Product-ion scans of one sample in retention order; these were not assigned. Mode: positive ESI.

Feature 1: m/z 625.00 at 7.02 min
m/z           Abundance (%)
---------------------------
84.960        65
116.070       49
149.024       30
165.056       100
198.222       29
201.047       56
207.066       39
252.175       45
266.192       26
270.241       64
279.094       58
282.223       27
284.237       30
286.253       24
305.183       59
330.265       31
335.220       26
481.242       23
497.142       22
535.346       26
579.372       30
583.273       64

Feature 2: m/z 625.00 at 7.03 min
m/z           Abundance (%)
---------------------------
84.960        28
116.071       65
149.024       16
165.056       31
201.047       24
207.065       17
252.175       23
266.190       13
270.243       100
271.246       16
272.239       11
279.094       26
284.238       14
286.253       13
305.182       32
330.264       49
481.239       12
488.258       15
491.262       12
579.372       14
583.273       35
584.276       11

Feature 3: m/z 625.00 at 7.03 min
m/z           Abundance (%)
---------------------------
84.960        13
116.071       64
149.023       6
165.056       7
201.047       11
207.067       7
252.175       9
270.243       100
271.246       17
272.241       6
279.094       11
284.237       6
286.253       6
305.182       14
330.265       47
331.268       9
429.189       6
488.260       10
491.264       6
579.371       7
583.273       22
584.277       7

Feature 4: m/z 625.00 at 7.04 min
m/z           Abundance (%)
---------------------------
84.960        8
116.071       67
117.073       5
149.024       5
201.048       8
207.066       5
252.176       5
270.243       100
271.246       17
272.241       4
279.094       7
284.237       4
305.183       9
330.264       51
331.268       9
429.189       5
488.259       7
508.287       6
579.372       5
583.273       22
584.276       6

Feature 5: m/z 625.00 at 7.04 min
m/z           Abundance (%)
---------------------------
84.960        8
116.071       64
149.024       4
201.047       7
207.066       6
252.175       4
270.243       100
271.246       17
272.242       4
279.094       7
305.181       6
330.264       55
331.267       10
357.204       5
389.316       5
429.189       7
488.258       5
508.287       9
579.372       5
583.272       26
584.276       7

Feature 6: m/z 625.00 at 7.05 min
m/z           Abundance (%)
---------------------------
84.960        11
116.071       63
149.023       6
201.047       12
207.067       7
266.190       5
270.243       100
271.246       18
272.241       5
279.094       12
330.264       51
331.269       10
357.204       13
359.146       5
389.317       6
429.188       11
488.258       5
497.142       6
508.288       15
579.371       6
583.272       36
584.275       9

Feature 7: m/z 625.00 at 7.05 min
m/z           Abundance (%)
---------------------------
84.960        16
91.055        8
116.071       60
149.024       9
201.047       15
207.065       9
240.233       15
266.191       7
270.243       100
271.246       16
279.094       16
330.264       50
331.268       9
357.204       31
359.146       9
429.188       23
497.142       9
508.287       26
509.290       8
579.369       10
583.272       60
584.275       17

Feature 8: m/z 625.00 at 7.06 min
m/z           Abundance (%)
---------------------------
84.960        31
116.071       57
149.024       15
201.047       24
207.066       17
240.232       81
241.237       13
248.143       16
270.243       90
271.246       14
279.094       27
284.237       14
330.265       47
357.204       61
359.148       16
429.188       45
445.269       18
497.142       14
508.287       35
579.371       20
583.272       100
584.275       28

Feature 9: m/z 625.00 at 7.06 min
m/z           Abundance (%)
---------------------------
84.960        15
116.071       14
201.047       15
207.065       9
238.160       9
240.232       100
241.236       17
248.143       9
265.108       11
270.242       22
279.094       14
284.237       8
330.265       12
357.204       32
395.169       8
429.189       22
445.270       16
508.288       15
511.159       10
579.371       11
583.272       48
584.276       12

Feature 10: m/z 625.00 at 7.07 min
m/z           Abundance (%)
---------------------------
84.960        8
149.024       5
201.047       7
206.046       5
207.065       7
238.159       5
240.233       100
241.236       16
248.144       5
265.107       12
270.242       5
279.094       7
345.252       5
357.203       14
395.168       5
423.289       6
429.189       11
445.269       14
511.158       14
579.371       6
583.272       19
584.276       5

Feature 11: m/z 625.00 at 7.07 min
m/z           Abundance (%)
---------------------------
84.960        7
149.024       5
201.047       6
207.066       7
240.233       100
241.236       16
265.108       15
279.094       6
345.252       6
357.204       7
365.278       6
423.289       5
429.189       6
445.270       10
511.158       20
512.162       5
579.372       5
583.272       9

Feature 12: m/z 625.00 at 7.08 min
m/z           Abundance (%)
---------------------------
84.960        6
149.023       5
201.047       6
207.066       8
240.233       100
241.236       15
265.108       20
279.094       6
345.251       7
357.204       4
365.278       9
445.270       8
511.158       30
512.162       7
579.371       6
583.272       4
595.273       4

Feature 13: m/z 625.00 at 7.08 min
m/z           Abundance (%)
---------------------------
84.960        7
149.024       7
201.047       6
207.065       10
240.233       100
241.236       16
265.108       28
279.094       6
345.252       9
365.277       10
445.268       5
508.288       8
509.143       5
510.271       5
511.157       40
512.161       10
579.371       7
595.273       5

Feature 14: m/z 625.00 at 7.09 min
m/z           Abundance (%)
---------------------------
84.960        11
149.024       9
201.047       9
207.066       14
240.233       100
241.236       15
265.108       36
266.111       6
279.093       9
317.183       6
343.188       7
345.251       9
365.278       11
421.347       6
439.358       9
508.289       19
509.142       9
510.273       9
511.158       53
512.161       12
579.371       11
595.273       7

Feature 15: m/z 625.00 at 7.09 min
m/z           Abundance (%)
---------------------------
84.960        17
149.024       15
201.047       15
207.065       19
222.128       12
240.233       100
241.236       15
265.108       50
279.093       16
317.184       19
343.188       22
345.252       11
365.278       11
421.347       11
439.357       19
508.288       43
509.142       19
510.275       15
511.158       70
512.161       16
579.372       19
595.273       13

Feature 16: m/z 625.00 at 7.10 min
m/z           Abundance (%)
---------------------------
84.960        37
91.054        24
149.024       29
201.047       30
207.066       35
222.128       37
240.232       100
265.108       66
279.094       28
317.184       76
343.189       64
421.345       21
439.357       34
508.288       85
509.142       45
509.291       19
510.274       24
511.157       87
512.161       22
579.371       38
583.272       23
595.272       27

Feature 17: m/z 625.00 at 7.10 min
m/z           Abundance (%)
---------------------------
84.960        38
91.055        28
149.024       30
201.047       32
207.066       32
222.128       51
240.233       48
265.107       55
279.094       35
286.253       20
303.204       31
317.184       100
318.187       18
343.189       75
439.358       26
508.289       64
509.142       45
509.291       17
511.157       61
579.371       33
583.274       58
595.273       34

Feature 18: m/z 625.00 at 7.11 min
m/z           Abundance (%)
---------------------------
84.960        39
91.055        32
149.024       33
201.047       31
207.066       36
222.128       62
240.232       20
265.108       51
279.095       34
286.253       20
303.204       45
317.184       100
343.189       70
429.189       22
451.101       19
508.288       38
509.142       30
511.158       61
579.372       29
583.273       96
584.277       26
595.273       38

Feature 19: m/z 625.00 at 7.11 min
m/z           Abundance (%)
---------------------------
84.960        32
91.055        23
149.023       36
201.047       30
207.066       39
222.128       55
236.144       21
265.109       58
279.094       32
286.254       18
303.205       54
317.185       72
343.188       50
429.189       27
451.099       26
509.142       18
511.158       76
512.163       19
579.370       24
583.273       100
584.277       28
595.274       36

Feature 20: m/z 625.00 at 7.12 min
m/z           Abundance (%)
---------------------------
84.960        28
91.054        22
149.024       40
201.047       23
207.066       43
222.128       49
236.144       22
265.108       67
279.094       27
286.254       19
303.205       48
317.185       43
339.156       15
343.188       30
429.189       27
451.100       34
511.158       100
512.161       24
579.372       16
583.273       79
584.279       20
595.272       29

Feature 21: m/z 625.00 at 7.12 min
m/z           Abundance (%)
---------------------------
84.960        24
91.055        14
149.023       40
201.047       20
205.050       11
207.066       41
222.128       32
229.048       12
236.145       18
265.107       62
279.094       21
286.253       12
303.204       33
317.183       17
343.188       14
429.189       19
451.099       33
511.158       100
512.162       25
583.272       43
584.277       11
595.273       19

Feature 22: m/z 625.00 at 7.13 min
m/z           Abundance (%)
---------------------------
84.960        24
91.055        11
145.066       10
149.024       41
201.047       19
207.066       43
222.128       21
229.048       10
236.144       13
265.107       65
279.095       22
286.252       13
303.205       22
333.203       10
335.220       10
429.188       13
451.100       30
509.141       10
511.158       100
512.161       23
583.272       25
595.276       16

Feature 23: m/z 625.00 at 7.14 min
m/z           Abundance (%)
---------------------------
84.960        26
91.054        11
145.065       11
149.023       37
201.047       24
207.066       43
222.128       16
229.048       12
236.144       12
256.264       15
265.108       66
279.094       25
286.254       13
303.205       15
335.219       11
451.100       30
509.145       11
511.158       100
512.161       22
532.287       16
583.272       24
595.274       11

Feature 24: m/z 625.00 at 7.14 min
m/z           Abundance (%)
---------------------------
84.960        33
91.055        12
149.024       39
201.046       25
207.066       44
222.127       13
229.048       12
256.264       22
265.107       62
279.094       30
286.253       18
333.204       12
335.218       15
395.170       16
451.100       27
509.144       14
511.159       100
512.161       23
532.284       24
583.273       35
610.320       18
623.398       14

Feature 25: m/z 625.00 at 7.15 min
m/z           Abundance (%)
---------------------------
84.960        50
91.055        21
149.024       44
201.047       42
207.066       51
256.264       32
265.107       74
279.094       44
286.253       26
333.203       19
335.220       19
395.168       29
425.168       28
451.101       23
511.158       100
512.161       26
519.313       20
532.286       31
535.289       19
583.273       58
610.321       37
623.400       23

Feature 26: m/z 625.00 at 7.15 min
m/z           Abundance (%)
---------------------------
84.960        58
91.055        21
149.023       35
201.047       47
207.066       44
254.191       22
256.264       24
265.108       67
266.189       19
279.094       50
286.253       31
333.205       28
335.220       22
395.169       40
425.166       38
511.158       100
512.161       22
519.314       21
532.285       28
583.273       60
610.320       49
623.396       28

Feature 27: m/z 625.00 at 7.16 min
m/z           Abundance (%)
---------------------------
84.960        66
149.023       36
201.046       50
207.067       44
254.191       29
265.107       72
268.206       24
279.094       63
284.237       22
286.254       37
298.253       23
333.204       30
335.221       29
373.199       28
395.169       47
511.158       100
519.314       23
535.288       24
583.272       48
610.319       69
611.327       29
623.397       33

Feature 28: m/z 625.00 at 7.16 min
m/z           Abundance (%)
---------------------------
84.960        75
149.023       36
201.047       59
207.066       43
254.191       27
265.107       66
279.094       58
286.254       34
288.290       32
290.210       25
298.254       25
333.204       38
335.220       32
373.199       51
395.168       45
425.174       30
493.242       29
511.158       100
519.311       25
583.273       33
610.320       63
623.398       39

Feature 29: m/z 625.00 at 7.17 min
m/z           Abundance (%)
---------------------------
84.960        73
91.054        26
149.024       34
201.047       61
207.066       46
254.191       35
265.108       78
279.094       63
286.253       38
288.291       34
290.210       26
298.253       26
333.205       36
335.220       31
373.198       84
395.170       43
493.243       32
511.158       100
512.160       25
519.312       32
610.319       61
623.397       44

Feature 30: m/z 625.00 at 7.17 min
m/z           Abundance (%)
---------------------------
84.960        66
91.055        27
100.076       28
149.023       29
201.047       55
207.065       37
254.191       25
265.108       60
279.094       60
286.253       28
288.290       27
298.254       24
333.202       32
335.219       28
373.198       100
395.169       25
493.241       24
511.157       74
519.312       25
535.335       24
610.321       48
623.398       47

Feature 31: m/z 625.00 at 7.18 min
m/z           Abundance (%)
---------------------------
84.960        66
100.076       29
149.024       24
201.047       53
207.066       33
214.253       40
265.108       56
268.206       25
279.094       55
286.254       28
298.254       24
331.153       23
333.204       27
335.220       28
373.199       100
374.205       22
420.228       24
483.256       23
511.158       63
535.335       30
610.318       37
623.397       45

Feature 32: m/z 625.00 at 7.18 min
m/z           Abundance (%)
---------------------------
84.960        48
91.055        17
100.077       20
201.047       37
207.066       25
214.254       100
265.108       30
279.094       37
286.254       22
298.253       17
331.152       33
333.204       22
335.220       20
373.199       66
420.227       23
483.257       22
511.158       37
519.314       21
535.335       21
554.297       17
610.320       26
623.396       35

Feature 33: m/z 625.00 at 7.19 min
m/z           Abundance (%)
---------------------------
84.960        20
91.055        9
149.024       9
201.047       21
207.066       11
214.254       100
215.257       15
265.108       12
279.094       23
286.254       11
298.253       9
331.152       30
333.205       9
335.218       8
373.199       20
406.164       10
420.227       9
511.159       11
519.312       9
554.299       13
610.319       11
623.396       18

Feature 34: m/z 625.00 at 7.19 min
m/z           Abundance (%)
---------------------------
84.960        15
149.024       6
201.047       14
207.067       8
214.254       100
215.257       15
265.109       7
279.094       16
286.254       8
298.254       5
331.152       32
332.157       6
333.205       6
335.221       6
373.198       9
406.165       6
483.256       6
511.159       6
519.315       6
554.299       8
610.322       6
623.398       11

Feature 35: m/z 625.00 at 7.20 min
m/z           Abundance (%)
---------------------------
84.960        14
91.055        5
149.024       7
201.046       12
207.066       7
214.254       100
215.257       16
265.107       7
266.192       5
279.094       12
286.254       8
298.253       5
331.153       40
332.156       6
333.204       5
335.222       6
483.258       7
511.160       6
519.314       6
554.297       6
557.301       5
623.397       10

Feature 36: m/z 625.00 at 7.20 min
m/z           Abundance (%)
---------------------------
84.960        17
91.054        6
149.024       7
201.047       15
207.066       7
214.254       100
215.257       16
265.107       7
266.191       7
279.095       18
286.255       9
298.254       7
331.152       47
332.156       9
333.206       7
335.220       6
483.256       9
511.158       7
519.311       7
539.212       6
557.301       6
623.398       11

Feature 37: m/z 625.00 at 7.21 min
m/z           Abundance (%)
---------------------------
84.960        24
91.054        10
149.024       11
201.047       20
207.066       11
214.254       100
215.257       15
266.191       11
279.094       21
286.254       13
298.255       10
331.152       58
332.155       9
333.205       10
335.222       9
373.143       9
425.177       9
483.255       11
511.158       14
519.313       11
539.210       9
623.397       14

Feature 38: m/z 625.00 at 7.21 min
m/z           Abundance (%)
---------------------------
84.960        37
149.024       16
201.047       33
207.067       16
214.254       100
215.257       15
254.191       15
266.190       14
279.095       32
286.254       21
298.254       17
301.190       26
331.153       65
333.205       16
373.144       16
425.171       15
483.256       15
511.157       20
519.314       16
539.213       16
569.293       17
623.399       20

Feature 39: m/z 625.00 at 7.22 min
m/z           Abundance (%)
---------------------------
84.960        68
149.024       27
201.047       57
207.066       26
214.254       100
254.191       30
279.094       65
286.253       33
298.254       31
301.189       96
331.152       66
423.363       58
431.260       26
441.373       61
491.240       36
505.335       26
511.159       37
513.268       30
519.314       31
539.209       28
569.293       33
599.395       31

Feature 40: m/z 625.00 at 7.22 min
m/z           Abundance (%)
---------------------------
84.960        28
201.047       24
214.254       23
254.191       16
279.094       25
286.254       16
299.183       23
301.189       71
367.135       15
405.352       15
423.363       89
424.366       25
431.263       15
441.373       100
442.376       29
491.240       46
491.742       21
539.215       17
569.294       20
599.394       47
600.397       16
617.406       19

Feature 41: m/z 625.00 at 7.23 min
m/z           Abundance (%)
---------------------------
84.960        9
201.046       8
203.180       7
254.191       7
279.094       8
299.184       15
301.189       35
302.193       6
405.352       12
423.362       83
424.365       25
441.373       100
442.376       31
491.241       33
491.742       15
569.294       9
581.384       11
599.394       49
600.397       18
605.441       9
617.404       22
618.409       8

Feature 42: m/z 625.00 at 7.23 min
m/z           Abundance (%)
---------------------------
147.066       5
203.180       8
217.196       6
299.184       13
301.189       18
305.088       5
309.118       6
405.352       12
423.362       81
424.366       25
441.373       100
442.376       31
443.379       5
491.240       22
491.742       9
569.294       7
581.383       11
599.394       47
600.398       18
605.441       9
617.404       21
618.409       8

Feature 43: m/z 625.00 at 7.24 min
m/z           Abundance (%)
---------------------------
163.061       5
203.180       8
217.196       5
299.184       13
301.189       13
305.088       5
309.119       6
405.352       11
423.363       80
424.366       25
441.373       100
442.377       30
459.384       5
491.240       18
491.743       8
569.293       6
581.384       11
599.395       48
600.399       18
605.442       9
617.405       23
618.409       8

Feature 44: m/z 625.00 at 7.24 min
m/z           Abundance (%)
---------------------------
203.180       8
217.195       5
299.184       13
301.190       9
305.087       5
309.119       6
405.352       11
423.362       80
424.366       24
441.373       100
442.376       30
453.174       5
459.384       5
491.240       18
491.742       7
569.293       6
581.383       10
599.394       49
600.398       18
605.442       10
617.405       23
618.409       8

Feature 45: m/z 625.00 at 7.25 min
m/z           Abundance (%)
---------------------------
172.170       7
203.180       7
281.100       5
299.184       13
301.190       7
309.119       6
405.352       11
423.362       79
424.366       24
431.261       6
441.373       100
442.377       31
453.174       8
491.240       22
491.742       8
569.293       6
581.384       10
599.395       49
600.399       18
605.442       10
617.405       22
618.408       9

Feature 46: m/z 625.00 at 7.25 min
m/z           Abundance (%)
---------------------------
172.170       9
203.180       7
228.269       8
254.191       6
281.099       6
299.184       14
405.352       12
423.362       79
424.366       25
431.262       10
441.373       100
442.376       31
453.174       11
491.240       26
491.743       12
569.292       7
581.383       11
599.394       50
600.398       18
605.441       9
617.405       22
618.407       8

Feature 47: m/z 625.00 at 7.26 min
m/z           Abundance (%)
---------------------------
172.170       15
201.046       8
228.269       15
236.144       9
254.192       11
299.184       15
405.352       11
423.362       81
424.366       25
431.262       19
441.373       100
442.377       31
453.174       12
491.240       35
491.742       15
505.336       9
569.294       8
581.385       10
599.395       49
600.398       18
605.440       8
617.405       22

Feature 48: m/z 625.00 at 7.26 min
m/z           Abundance (%)
---------------------------
84.960        18
172.169       20
201.047       17
228.269       26
236.144       21
242.285       23
254.191       21
279.093       15
299.182       13
423.363       82
424.365       25
431.262       50
441.373       100
442.377       30
453.174       14
491.239       44
491.742       18
505.335       24
519.315       13
599.394       47
600.399       17
617.405       22

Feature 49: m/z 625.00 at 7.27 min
m/z           Abundance (%)
---------------------------
84.960        31
172.170       15
201.047       28
228.269       33
236.144       37
242.285       48
254.190       24
279.094       30
287.173       18
323.151       21
392.241       18
423.361       53
431.261       100
432.266       21
441.372       69
442.376       20
491.241       39
491.743       16
505.334       42
511.158       17
519.314       19
599.393       33

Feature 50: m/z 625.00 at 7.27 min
m/z           Abundance (%)
---------------------------
84.960        26
201.047       20
207.066       11
228.269       18
236.143       27
242.285       40
254.191       15
279.094       20
286.253       11
287.172       11
298.254       11
323.150       12
392.242       14
423.362       17
431.262       100
432.266       20
441.373       22
491.240       15
495.128       11
505.335       38
511.158       17
519.315       18

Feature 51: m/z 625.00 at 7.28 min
m/z           Abundance (%)
---------------------------
84.960        20
149.025       8
180.138       11
201.047       19
207.067       11
221.121       9
222.127       8
236.144       18
242.285       25
254.191       9
266.191       10
279.094       19
286.254       11
298.254       9
392.242       9
431.262       100
432.265       21
495.127       23
505.334       35
506.338       8
511.158       15
519.315       14

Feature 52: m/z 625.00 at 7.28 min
m/z           Abundance (%)
---------------------------
84.960        18
152.144       12
180.138       21
201.047       16
207.067       8
236.145       12
242.285       13
266.191       9
279.093       16
286.253       9
298.254       9
320.220       11
333.204       7
392.242       7
431.262       100
432.265       21
495.127       35
496.130       8
505.335       35
506.338       7
511.158       12
519.313       11

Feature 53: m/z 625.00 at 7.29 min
m/z           Abundance (%)
---------------------------
84.960        16
152.144       17
180.139       31
201.047       12
207.065       7
236.143       6
266.191       7
279.094       17
286.254       8
298.254       8
320.220       17
333.205       6
357.202       8
431.262       100
432.265       20
483.256       7
495.126       42
496.131       10
505.334       37
506.339       9
511.157       11
519.314       10

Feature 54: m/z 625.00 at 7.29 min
m/z           Abundance (%)
---------------------------
84.960        14
135.117       7
152.144       19
180.139       36
201.047       14
279.094       13
286.254       7
298.252       6
320.220       17
333.205       6
357.202       8
423.364       7
431.262       100
432.265       20
441.373       6
483.257       12
495.126       45
496.130       10
505.335       41
506.338       9
511.159       9
519.313       8

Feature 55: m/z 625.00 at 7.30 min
m/z           Abundance (%)
---------------------------
84.960        13
152.143       17
180.139       30
201.047       11
207.066       6
279.094       11
286.255       8
298.254       7
320.220       17
357.203       11
423.362       10
431.262       100
432.266       21
441.372       9
483.257       18
491.243       6
495.127       43
496.129       9
505.335       46
506.338       10
511.157       7
519.314       7

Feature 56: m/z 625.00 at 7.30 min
m/z           Abundance (%)
---------------------------
84.960        12
152.143       10
180.139       21
201.047       9
207.066       5
279.094       9
286.254       6
298.253       5
320.219       10
357.203       12
423.362       8
431.262       100
432.266       20
441.372       7
483.257       18
491.241       5
495.127       28
496.131       6
505.336       48
506.338       11
511.159       6
519.313       5

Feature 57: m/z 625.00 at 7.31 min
m/z           Abundance (%)
---------------------------
84.960        10
152.144       5
180.139       12
201.047       9
207.067       4
262.178       11
279.094       9
286.254       6
298.254       4
320.220       7
357.202       12
423.363       7
431.262       100
432.266       20
433.268       4
441.373       6
483.257       14
495.127       16
505.335       53
506.339       12
519.313       5
569.217       5

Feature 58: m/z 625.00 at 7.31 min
m/z           Abundance (%)
---------------------------
84.960        11
111.045       4
180.139       6
201.047       8
262.178       18
279.093       8
286.254       6
357.203       11
431.261       100
432.266       21
433.267       4
483.257       8
495.127       8
505.335       56
506.338       13
519.313       4
522.305       5
569.218       7
597.287       4

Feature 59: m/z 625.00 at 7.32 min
m/z           Abundance (%)
---------------------------
84.960        9
111.045       6
130.159       6
201.047       8
262.178       24
279.094       8
286.253       5
357.203       10
431.261       100
432.265       20
433.267       4
483.256       4
505.335       61
506.338       14
522.304       8
569.218       9
597.289       10

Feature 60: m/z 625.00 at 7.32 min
m/z           Abundance (%)
---------------------------
84.960        9
111.044       7
130.159       6
201.047       8
262.178       28
263.181       5
279.094       9
286.254       4
357.167       6
357.203       10
431.262       100
432.266       21
505.335       72
506.339       18
522.304       12
569.217       11
597.288       24
598.292       7

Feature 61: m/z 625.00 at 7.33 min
m/z           Abundance (%)
---------------------------
84.960        10
111.044       6
130.160       7
201.047       8
262.178       26
263.178       5
272.258       5
279.095       8
286.254       5
332.219       5
333.206       4
357.203       10
431.262       100
432.266       20
505.335       83
506.338       21
522.305       16
523.308       4
569.217       13
597.288       36
598.292       11

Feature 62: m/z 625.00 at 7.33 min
m/z           Abundance (%)
---------------------------
84.960        9
111.045       5
130.160       5
201.047       9
207.068       4
262.178       20
272.259       6
279.094       9
286.254       4
332.221       4
333.205       4
357.203       9
431.262       99
432.265       20
505.335       100
506.338       24
522.304       19
523.308       5
569.215       15
570.217       4
597.288       52
598.292       16

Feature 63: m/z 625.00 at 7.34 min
m/z           Abundance (%)
---------------------------
84.960        8
201.046       7
262.178       11
272.258       4
279.095       8
298.254       4
357.203       7
431.262       79
432.265       16
505.335       100
506.338       24
511.158       5
522.304       19
523.309       6
569.215       14
597.288       53
598.293       16
613.256       5

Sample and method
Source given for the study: cover crops
This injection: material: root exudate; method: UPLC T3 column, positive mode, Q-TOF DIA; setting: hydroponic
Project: CoverCrop RootExudates LCMS/MS DIA
Repository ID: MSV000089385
